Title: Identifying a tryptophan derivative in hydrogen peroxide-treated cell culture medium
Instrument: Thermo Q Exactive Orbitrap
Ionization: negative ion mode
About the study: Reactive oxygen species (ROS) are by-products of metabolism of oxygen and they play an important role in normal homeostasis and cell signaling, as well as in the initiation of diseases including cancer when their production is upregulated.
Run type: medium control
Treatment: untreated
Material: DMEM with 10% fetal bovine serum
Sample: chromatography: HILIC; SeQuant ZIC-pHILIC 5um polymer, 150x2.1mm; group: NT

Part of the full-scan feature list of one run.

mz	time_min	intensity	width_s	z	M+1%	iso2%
556.327	3.13	1.4e5	19	1	30	-
227.122	3.13	1.3e5	14	-	-	-
353.234	3.13	8.6e4	11	-	-	-
105.059	3.13	7.9e4	25	-	-	-
264.100	3.13	7.1e4	17	-	-	-
185.111	3.13	5.7e4	10	-	-	-
241.120	3.13	5.3e4	22	-	-	-
190.062	3.13	4.7e4	31	-	-	-
199.098	3.13	4.6e4	22	-	-	-
185.118	3.13	4.5e4	30	-	-	-
199.133	3.13	4.5e4	23	-	-	-
232.120	3.13	4.5e4	23	-	-	-
273.111	3.13	4.3e4	22	-	-	-
127.039	3.13	4.2e4	70	-	-	-
259.095	3.13	4.1e4	20	-	-	-
436.284	3.13	4.0e4	17	-	-	-
281.116	3.13	4.0e4	21	-	-	-
276.100	3.13	3.6e4	21	-	-	-
254.105	3.13	3.6e4	32	-	-	-
156.031	3.13	3.2e4	15	-	-	-
242.116	3.13	3.1e4	28	-	-	-
221.104	3.13	3.1e4	24	-	-	-
244.095	3.13	2.9e4	11	-	-	-
268.132	3.13	2.8e4	9	-	-	-
122.024	3.13	2.7e4	26	-	-	-
293.127	3.13	2.7e4	13	-	-	-
247.095	3.13	2.4e4	19	-	-	-
166.081	3.13	2.2e4	13	-	-	-
211.145	3.16	2.0e5	11	-	-	-
239.105	3.16	1.7e5	23	-	-	-
158.071	3.16	1.7e5	40	-	-	-
196.062	3.16	1.7e5	99	-	-	-
143.035	3.16	1.4e5	24	-	-	-
169.051	3.16	1.4e5	20	-	-	-
170.046	3.16	1.2e5	34	-	-	-
180.077	3.16	9.3e4	34	-	-	-
199.062	3.16	8.0e4	18	-	-	-
197.083	3.16	7.7e4	20	-	-	-
131.043	3.16	7.4e4	33	-	-	-
198.070	3.16	7.0e4	8	-	-	-
253.121	3.16	7.0e4	75	-	-	-
220.084	3.16	7.0e4	33	-	-	-
122.054	3.16	6.9e4	34	-	-	-
215.105	3.16	6.9e4	21	-	-	-
206.068	3.16	5.9e4	41	-	-	-
250.084	3.16	5.4e4	89	-	-	-
268.095	3.16	5.3e4	94	-	-	-
160.087	3.16	5.2e4	21	-	-	-
234.099	3.16	5.1e4	32	-	-	-
188.082	3.16	5.1e4	39	-	-	-
173.065	3.16	5.1e4	38	-	-	-
218.068	3.16	5.1e4	45	-	-	-
108.047	3.16	5.0e4	14	-	-	-
170.072	3.16	4.9e4	25	-	-	-
143.082	3.16	4.8e4	36	-	-	-
146.048	3.16	4.7e4	15	-	-	-
205.109	3.16	4.7e4	26	-	-	-
139.070	3.16	4.6e4	38	-	-	-
212.057	3.16	4.6e4	81	-	-	-
176.046	3.16	4.5e4	48	-	-	-
141.020	3.16	4.5e4	19	-	-	-
228.100	3.16	4.4e4	21	-	-	-
108.046	3.16	4.3e4	82	-	-	-
153.077	3.16	3.9e4	26	-	-	-
83.043	3.16	3.9e4	49	-	-	-
294.111	3.16	3.8e4	32	-	-	-
203.104	3.16	3.8e4	35	-	-	-
244.084	3.16	3.8e4	48	-	-	-
162.041	3.16	3.7e4	18	-	-	-
132.028	3.16	3.6e4	18	-	-	-
206.104	3.16	3.6e4	30	-	-	-
150.049	3.16	3.6e4	38	-	-	-
129.045	3.16	3.5e4	21	-	-	-
265.096	3.16	3.5e4	13	-	-	-
188.065	3.16	3.3e4	25	-	-	-
101.035	3.16	3.0e4	32	-	-	-
163.081	3.16	2.9e4	17	-	-	-
162.086	3.16	2.7e4	24	-	-	-
145.019	3.16	2.5e4	18	-	-	-
126.055	3.16	2.5e4	20	-	-	-
169.086	3.16	2.3e4	11	-	-	-
89.013	3.18	1.1e5	20	-	-	-
123.038	3.18	4.3e4	44	-	-	-
181.051	3.18	4.3e4	24	-	-	-
119.048	3.18	4.2e4	42	-	-	-
186.041	3.18	4.2e4	42	-	-	-
162.030	3.18	4.2e4	30	-	-	-
83.038	3.18	3.9e4	35	-	-	-
109.060	3.18	3.9e4	37	-	-	-
135.019	3.18	3.6e4	35	-	-	-
201.097	3.18	3.4e4	17	-	-	-
132.083	3.18	3.4e4	31	-	-	-
208.062	3.18	3.2e4	12	-	-	-
239.068	3.18	3.1e4	14	-	-	-
85.040	3.18	2.9e4	42	-	-	-
99.044	3.18	2.7e4	11	-	-	-
265.121	3.18	2.6e4	25	-	-	-
141.091	3.20	5.7e4	12	-	-	-
217.092	3.20	4.8e4	42	-	-	-
258.111	3.20	4.4e4	23	-	-	-
144.043	3.20	4.1e4	27	-	-	-
185.070	3.20	4.0e4	21	-	-	-
148.087	3.20	4.0e4	34	-	-	-
403.021	3.20	3.9e4	6	-	-	-
271.131	3.20	3.7e4	12	-	-	-
235.073	3.20	3.3e4	20	-	-	-
301.159	3.20	2.5e4	7	-	-	-
139.975	3.20	2.4e4	9	-	-	-
118.004	3.20	2.4e4	17	-	-	-
283.131	3.20	2.4e4	8	-	-	-
103.039	3.23	2.0e5	11	-	-	-
275.114	3.23	1.5e5	7	-	-	-
448.308	3.23	1.4e5	9	-	-	-
226.181	3.23	7.4e4	11	-	-	-
277.156	3.23	4.2e4	11	-	-	-
125.054	3.23	3.7e4	24	-	-	-
174.086	3.25	5.8e4	105	-	-	-
125.046	3.25	2.5e4	17	-	-	-
106.099	3.27	5.2e4	12	-	-	-
195.067	3.27	4.4e4	23	-	-	-
159.102	3.29	5.9e4	21	-	-	-
225.007	3.29	5.4e4	10	-	-	-
243.171	3.31	6.9e4	7	-	-	-
151.039	3.31	4.2e4	8	-	-	-
153.041	3.31	2.6e4	15	-	-	-
171.102	3.33	1.3e5	18	-	-	-
145.086	3.33	1.3e5	8	-	-	-
228.160	3.33	1.0e5	7	-	-	-
182.093	3.33	5.8e4	10	-	-	-
127.075	3.33	3.7e4	17	-	-	-
132.030	3.33	3.6e4	41	-	-	-
903.466	3.33	2.8e4	14	-	-	-
227.071	3.35	1.6e5	12	1	15	-
174.059	3.35	1.2e5	6	-	-	-
157.086	3.35	1.1e5	9	-	-	-
163.076	3.35	7.3e4	6	-	-	-
263.150	3.35	4.6e4	6	-	-	-
183.102	3.35	4.4e4	14	-	-	-
154.086	3.35	4.4e4	13	-	-	-
187.133	3.35	3.5e4	10	-	-	-
185.027	3.35	3.2e4	12	-	-	-
196.025	3.35	2.9e4	9	-	-	-
202.108	3.39	1.6e5	6	-	-	-
237.124	3.39	1.2e5	12	-	-	-
273.128	3.39	1.0e5	6	-	-	-
236.093	3.39	8.7e4	8	-	-	-
237.134	3.39	8.1e4	5	-	-	-
214.144	3.39	7.1e4	6	-	-	-
229.155	3.39	5.6e4	5	-	-	-
91.039	3.39	5.5e4	26	-	-	-
199.097	3.39	5.4e4	10	-	-	-
279.033	3.39	5.2e4	17	-	-	-
311.187	3.39	3.8e4	6	-	-	-
163.039	3.39	3.5e4	8	-	-	-
235.170	3.39	2.6e4	37	-	-	-
155.070	3.42	7.6e4	20	-	-	-
129.029	3.42	6.1e4	22	-	-	-
98.966	3.42	3.0e4	49	-	-	-
116.034	3.42	2.2e4	14	-	-	-
140.071	3.42	2.2e4	23	-	-	-
226.018	3.44	2.3e4	6	-	-	-
169.097	3.46	1.1e5	63	-	-	-
146.965	3.46	4.1e4	45	-	-	-
68.984	3.49	1.2e5	16	-	-	-
91.005	3.49	2.9e4	22	-	-	-
186.067	3.49	2.3e4	8	-	-	-
94.992	3.51	5.8e4	20	-	-	-
357.062	3.51	3.8e4	18	-	-	-
905.058	3.51	3.2e4	20	-	-	-
220.178	3.51	2.3e4	17	-	-	-
91.039	3.53	6.8e4	16	-	-	-
178.023	3.53	5.9e4	7	-	-	-
156.942	3.53	5.6e4	32	-	-	-
102.055	3.53	4.4e4	33	-	-	-
203.076	3.53	4.0e4	20	-	-	-
244.120	3.53	3.5e4	19	-	-	-
162.041	3.53	2.7e4	43	-	-	-
279.111	3.53	2.5e4	9	-	-	-
131.061	3.53	2.4e4	12	-	-	-
280.132	3.53	2.2e4	17	-	-	-
226.978	3.55	1.5e5	11	-	-	-
204.913	3.55	3.8e4	80	-	-	-
461.771	3.55	3.6e4	12	-	-	-
220.033	3.55	3.6e4	13	-	-	-
184.967	3.55	3.6e4	39	-	-	-
112.655	3.55	3.5e4	9	-	-	-
113.315	3.55	3.5e4	13	-	-	-
353.543	3.55	3.0e4	21	-	-	-
279.343	3.55	2.9e4	21	-	-	-
157.131	3.55	2.7e4	14	-	-	-
87.019	3.55	2.3e4	20	-	-	-
128.071	3.55	2.3e4	25	-	-	-
133.887	3.55	2.3e4	9	-	-	-
135.044	3.57	1.3e5	26	-	-	-
85.998	3.57	6.2e4	7	-	-	-
206.046	3.57	5.1e4	200	-	-	-
213.055	3.57	4.9e4	7	-	-	-
199.006	3.57	3.3e4	24	-	-	-
226.268	3.57	2.8e4	26	-	-	-
191.076	3.57	2.5e4	12	-	-	-
